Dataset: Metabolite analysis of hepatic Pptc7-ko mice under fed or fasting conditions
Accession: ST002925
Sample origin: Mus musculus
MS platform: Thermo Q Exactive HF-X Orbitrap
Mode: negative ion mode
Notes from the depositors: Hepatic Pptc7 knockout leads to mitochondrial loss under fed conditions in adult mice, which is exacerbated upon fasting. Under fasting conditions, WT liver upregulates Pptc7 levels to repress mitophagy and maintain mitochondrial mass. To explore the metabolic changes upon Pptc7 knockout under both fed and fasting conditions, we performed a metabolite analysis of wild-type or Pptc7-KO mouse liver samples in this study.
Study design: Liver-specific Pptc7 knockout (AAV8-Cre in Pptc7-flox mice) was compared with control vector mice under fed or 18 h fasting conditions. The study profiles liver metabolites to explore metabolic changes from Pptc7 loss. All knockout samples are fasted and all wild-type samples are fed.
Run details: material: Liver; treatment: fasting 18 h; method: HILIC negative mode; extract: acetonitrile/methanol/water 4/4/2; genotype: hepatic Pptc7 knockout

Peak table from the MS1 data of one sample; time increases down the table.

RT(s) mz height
317 116.9275 3.7e6
317 248.0206 1.5e6
317 226.0563 1.3e6
317 163.0604 3.4e6
319 103.0590 6.6e5
319 301.0050 2.0e6
319 85.0033 2.0e6
319 224.0851 1.5e6
319 206.0664 1.4e6
320 119.9750 2.3e6
320 71.0127 2.0e6
321 167.0165 1.5e6
321 106.9798 1.4e6
321 85.0033 2.2e6
321 168.0211 1.7e6
322 103.0198 6.4e5
322 116.9334 1.6e6
322 91.0291 1.3e6
323 250.9952 2.1e6
327 79.9563 1.5e6
329 192.0658 9.0e5
330 130.0863 6.5e5
331 85.0033 2.0e6
331 116.9334 1.6e6
333 79.9563 1.4e6
333 165.9796 6.7e5
334 85.0033 2.1e6
334 73.0284 1.2e6
334 116.9334 1.6e6
336 116.9275 3.9e6
337 166.1543 1.6e6
337 134.0462 1.3e6
337 365.2329 6.3e5
341 104.0423 2.0e6
341 513.5244 8.2e5
341 154.8751 8.1e5
341 515.0329 7.4e5
342 215.0225 1.2e6
342 91.0291 1.2e6
344 79.9563 8.6e5
344 516.2877 4.2e6
346 244.8968 2.8e6
346 162.9390 1.3e6
347 122.9747 1.1e6
348 135.9700 2.8e6
350 516.2878 4.9e6
351 177.0396 1.7e6
352 116.9334 1.5e6
353 154.8748 6.3e5
355 84.9501 3.5e6
356 516.2876 5.3e6
359 723.4783 6.9e5
363 85.0033 2.1e6
363 135.9700 3.0e6
364 151.0252 6.5e5
364 513.5245 1.0e6
364 746.5133 9.8e5
364 515.0322 7.4e5
365 91.0291 1.2e6
366 116.0244 1.9e6
366 135.9700 2.8e6
369 723.5160 6.0e5
370 168.0327 5.4e6
370 678.2907 6.8e5
371 116.9275 3.5e6
372 722.5133 1.3e6
372 191.0190 1.4e6
373 158.0813 5.2e6
373 116.9334 1.4e6
373 379.2519 6.0e5
375 135.9700 3.2e6
375 597.2906 2.0e6
375 787.5117 6.2e5
377 351.2204 9.3e5
378 84.9501 3.6e6
379 135.9700 3.7e6
379 162.9815 2.5e6
380 85.0033 2.2e6
380 93.0084 1.6e6
380 91.0290 1.2e6
380 786.5077 1.1e6
383 190.0536 1.8e6
384 116.9334 1.6e6
384 791.5425 3.6e6
384 517.2839 1.8e6
384 485.2823 1.2e6
385 85.0032 2.2e6
385 91.0291 1.2e6
385 846.5243 6.7e5
387 848.5405 9.0e5
388 135.9700 3.4e6
388 513.5243 1.2e6
391 760.4921 2.0e6
391 844.5109 1.9e6
391 192.0693 1.4e6
391 752.5231 6.8e5
392 135.9700 3.5e6
392 530.2787 1.0e6
392 515.0319 9.2e5
392 154.8751 7.6e5
392 141.1233 6.7e5
392 155.1245 6.6e5
392 820.5108 6.5e5
392 98.0237 1.9e6
393 736.4921 2.0e6
394 116.9275 3.0e6
395 199.9960 2.8e6
397 91.0291 1.2e6
398 197.0309 1.2e6
398 379.2124 8.0e5
399 71.0127 2.0e6
400 85.0032 2.1e6
400 159.9645 6.3e5
401 111.0077 3.0e6
401 116.9275 2.8e6
401 310.9559 1.4e6
401 179.0341 9.4e5
401 123.9010 1.9e6
401 822.5262 6.6e5
402 116.0244 1.9e6
402 156.0656 1.6e6
404 91.0291 1.2e6
404 253.1441 6.8e5
405 204.0659 2.1e6
406 116.9275 2.9e6
407 293.8907 5.4e6
407 294.8877 3.7e6
407 712.4921 2.5e6
407 123.9010 1.8e6
407 293.9449 1.5e6
407 524.2778 1.0e6
407 328.9634 9.1e5
407 235.9206 8.5e5
407 412.8245 6.3e5
407 91.0291 1.3e6
407 430.8349 1.2e6
407 796.5106 8.8e5
407 370.9226 7.6e5
408 208.9339 7.9e5
409 140.9853 8.7e5
410 147.0793 6.9e5
410 141.1234 6.9e5
410 85.0033 2.1e6
411 84.9501 3.9e6
411 237.0909 3.8e6
411 371.8679 1.7e6
411 313.9306 1.6e6
411 512.2685 1.3e6
411 352.8574 1.1e6
411 214.9135 8.1e5
411 116.9275 2.8e6
411 274.8801 1.4e6
411 234.9284 1.4e6
413 372.8646 1.2e6
413 140.9068 8.7e5
413 146.8489 8.0e5
413 154.8750 7.9e5
413 232.6926 7.9e5
413 233.1530 7.0e5
413 513.5244 6.7e5
414 207.9934 1.6e6
414 117.0546 1.1e6
415 235.9531 4.6e6
415 516.2882 4.3e6
415 156.0004 3.7e6
415 452.2779 1.9e6
415 136.9902 1.7e6
415 349.0761 1.2e6
415 480.3092 1.0e6
415 476.2777 9.7e5
415 500.2781 8.8e5
415 209.0449 6.6e5
416 116.0244 1.7e6
416 167.9308 8.6e5
416 296.0732 7.8e5
416 143.0452 6.2e5
417 91.0291 1.4e6
417 157.0050 1.0e6
417 156.9976 2.7e6
417 155.9460 1.6e6
417 156.9432 9.3e5
417 922.5782 7.2e5
418 233.9776 9.5e5
418 174.9538 4.2e6
418 71.0127 2.1e6
418 137.9856 1.2e6
418 214.1079 1.0e6
419 176.0378 3.5e6
419 84.0444 7.3e5
419 216.1235 7.1e5
421 892.6065 4.3e6
421 890.5917 2.7e6
421 909.5495 1.4e6
421 263.1397 7.3e5
421 478.2936 6.6e5
421 899.5708 6.4e5
422 790.5371 2.8e6
422 847.5601 1.8e6
422 170.9960 3.2e6
422 229.1552 2.2e6
422 871.5340 1.4e6
422 843.5491 1.1e6
422 794.5706 1.1e6
422 867.5487 7.8e5
422 508.2217 6.0e5
423 162.0221 4.8e6
423 293.1754 6.2e5
423 766.5390 3.6e6
423 823.5609 1.6e6
424 838.5599 1.7e6
424 130.9302 7.0e5
425 196.0278 5.3e6
425 799.5607 5.0e6
425 770.5702 1.8e6
425 768.5534 1.7e6
425 210.0435 1.4e6
425 740.5235 1.2e6
425 147.9455 1.2e6
425 216.1235 8.9e5
425 825.5757 8.8e5
425 827.5945 8.6e5
425 140.9851 7.6e5
425 175.0239 6.1e5
425 819.5497 2.9e6
425 114.9352 2.6e6
425 146.0271 2.2e6
425 802.5583 1.3e6
425 862.5556 1.1e6
425 145.0496 1.0e6
425 830.5914 8.5e5
427 861.5490 2.3e6
428 790.5625 1.6e6
428 788.5461 7.6e5
428 792.5762 2.4e6
428 898.5790 2.2e6
428 833.5189 1.9e6
429 235.9532 3.4e6
429 233.9237 3.4e6
429 292.9456 2.6e6
429 234.9211 2.3e6
429 116.0243 2.2e6
429 370.8683 1.8e6
429 135.0302 1.7e6
429 293.8907 1.1e6
429 294.8876 8.0e5
429 208.9339 6.6e5
430 292.8912 5.6e6
430 310.9017 5.6e6
430 91.0291 1.5e6
430 311.9012 1.1e6
430 312.8983 7.1e5
430 229.1443 6.5e5
430 314.9275 3.6e6
430 352.0507 2.2e6
430 374.8941 1.4e6
430 330.0688 1.4e6
430 434.8609 1.3e6
430 313.9306 9.5e5
430 148.9056 9.0e5
430 431.0792 8.9e5
430 314.8731 7.5e5
431 254.9606 2.4e6
431 336.9094 1.1e6
432 114.9352 3.3e6
432 85.0032 2.2e6
432 414.8868 9.4e5
432 254.9062 8.7e5
432 396.9303 7.9e5
432 315.9266 7.4e5
432 474.8534 6.4e5
432 336.9635 6.1e5
433 116.9334 1.7e6
433 244.8968 1.3e6
433 147.0790 1.1e6
433 114.9352 3.5e6
433 140.9855 8.9e5
433 276.9426 6.8e5
434 124.0006 3.2e6
434 225.9940 7.9e5
434 358.9457 6.9e5
434 141.0475 6.8e5
435 271.9402 1.9e6
435 116.9714 8.1e5
435 254.9486 6.9e5
435 435.9465 6.7e5
436 387.0259 1.1e6
436 289.8964 9.5e5
437 305.0227 3.1e6
437 381.0089 1.2e6
437 155.8732 1.2e6
437 98.9480 6.3e5
437 157.8711 6.1e5
437 203.9994 5.9e5
438 299.0058 3.3e6
438 219.9770 1.4e6
438 84.9501 1.3e6
438 91.0291 1.3e6
438 184.0094 1.1e6
439 317.9763 3.2e6
439 124.0006 2.8e6
439 283.0283 1.9e6
439 399.9794 6.7e5
439 393.9623 6.0e5
439 234.9754 3.7e6
439 218.9577 3.4e6
439 127.0002 1.7e6
439 102.0186 1.6e6
439 236.9707 1.3e6
439 238.9477 1.0e6
440 892.6066 2.9e6
440 890.5913 2.4e6
440 197.9625 1.5e6
440 99.0077 1.1e6
441 868.6064 5.8e6
441 790.5389 2.5e6
441 946.5791 1.2e6
441 190.0349 1.0e6
441 374.2445 8.8e5
441 867.5484 7.0e5
441 794.5704 7.0e5
441 862.5605 6.4e5
441 146.0271 6.7e5
443 766.5392 2.5e6
443 838.5601 1.2e6
443 922.5791 9.3e5
443 141.0458 7.4e5
443 281.2483 4.8e6
444 844.6063 5.5e6
444 209.9684 1.8e6
444 770.5697 7.6e5
445 151.0602 4.2e6
445 814.5604 3.3e6
445 226.0118 1.8e6
445 229.0437 1.8e6
445 898.5787 1.2e6
445 79.9563 1.0e6
445 140.9849 8.8e5
445 799.5608 8.0e5
445 137.9856 7.7e5
445 106.9798 6.3e5
445 742.5390 3.3e6
445 99.0077 1.3e6
445 819.5495 7.8e5
447 790.5603 9.2e5
448 217.0347 1.7e6
448 792.5752 8.7e5
448 253.2169 3.0e6
448 148.9055 7.9e5
449 125.8992 3.4e6
449 114.9352 2.9e6
449 146.8494 1.5e6
450 85.0033 2.5e6
450 116.0244 2.5e6
450 148.9692 1.2e6
450 251.2012 1.0e6
451 135.9700 2.7e6
451 141.0465 7.9e5
451 225.1854 2.3e6
451 91.0291 1.4e6
451 834.5290 1.3e6
451 810.5289 1.2e6
451 158.9381 1.2e6
451 127.8963 1.1e6
451 147.9620 6.9e5
452 806.4981 6.2e5
453 223.1698 8.8e5
453 126.9040 7.2e5
453 243.0618 3.6e6
453 227.2011 3.4e6
453 68.0131 1.7e6
453 141.1265 6.9e5
453 530.2789 6.0e5
454 146.9074 2.8e6
454 248.9729 2.3e6
454 167.9309 1.4e6
454 102.0186 1.4e6
454 148.9055 1.1e6
455 203.0224 1.7e6
455 142.0500 8.2e5
456 761.5813 6.4e5
456 103.1080 8.5e5
458 148.9056 1.1e6
458 114.9352 2.2e6
459 219.9779 1.7e6
459 99.0077 1.1e6
459 102.9840 8.5e5
459 73.0284 3.8e6
459 524.2781 1.0e6
459 387.0582 9.2e5
459 160.9977 6.8e5
459 174.9916 6.8e5
460 261.0290 3.6e6
460 201.0169 1.1e6
460 500.2781 8.8e5
460 267.0459 2.0e6
460 199.0272 1.7e6
460 277.0561 1.3e6
460 245.0513 1.3e6
460 283.0822 1.3e6
460 289.0777 1.2e6
